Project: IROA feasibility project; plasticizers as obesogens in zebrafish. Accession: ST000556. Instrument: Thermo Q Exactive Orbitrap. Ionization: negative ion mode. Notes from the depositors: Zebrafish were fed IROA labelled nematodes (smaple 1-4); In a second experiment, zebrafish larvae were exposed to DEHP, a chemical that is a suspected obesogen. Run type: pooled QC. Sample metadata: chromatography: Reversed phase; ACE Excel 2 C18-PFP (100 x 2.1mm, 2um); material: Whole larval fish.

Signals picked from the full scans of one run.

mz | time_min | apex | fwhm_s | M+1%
517.007 | 1.81 | 4.7e4 | 1 | -
421.999 | 1.81 | 4.1e4 | 1 | -
88.899 | 1.82 | 1.3e5 | 1 | -
100.988 | 1.82 | 9.1e4 | 4 | -
433.030 | 1.82 | 5.3e4 | 2 | -
334.935 | 1.82 | 5.0e4 | 1 | -
92.007 | 1.82 | 8.0e4 | 19 | -
192.298 | 1.82 | 4.0e4 | 1 | -
641.020 | 1.83 | 8.6e4 | 2 | -
88.901 | 1.83 | 8.8e4 | 3 | -
620.041 | 1.83 | 1.3e5 | 3 | -
192.095 | 1.84 | 7.2e4 | 2 | -
412.052 | 1.85 | 7.1e4 | 2 | -
89.042 | 1.86 | 7.5e4 | 2 | -
101.024 | 1.86 | 5.7e4 | 5 | -
827.029 | 1.87 | 5.5e4 | 2 | -
428.015 | 1.87 | 4.9e4 | 2 | -
130.023 | 1.88 | 1.1e5 | 4 | -
641.023 | 1.88 | 1.1e5 | 2 | -
110.977 | 1.88 | 3.6e4 | 2 | -
88.011 | 1.88 | 9.7e4 | 1 | -
197.327 | 1.88 | 8.1e4 | 2 | -
407.006 | 1.89 | 7.0e4 | 5 | -
625.056 | 1.89 | 1.1e5 | 5 | -
412.051 | 1.89 | 7.3e4 | 1 | -
433.030 | 1.89 | 7.2e4 | 1 | -
192.299 | 1.90 | 3.5e4 | 1 | -
111.130 | 1.90 | 2.4e4 | 1 | -
88.901 | 1.90 | 8.5e4 | 3 | -
218.016 | 1.90 | 8.2e4 | 4 | -
191.301 | 1.90 | 1.3e5 | 1 | -
100.988 | 1.90 | 9.0e4 | 2 | -
510.988 | 1.90 | 9.4e4 | 3 | -
442.976 | 1.90 | 7.8e4 | 3 | -
517.007 | 1.90 | 4.8e4 | 2 | -
309.017 | 1.91 | 1.0e5 | 3 | -
248.979 | 1.91 | 5.9e4 | 3 | -
252.948 | 1.91 | 5.8e4 | 2 | -
334.935 | 1.91 | 4.7e4 | 2 | -
219.022 | 1.91 | 3.9e4 | 3 | -
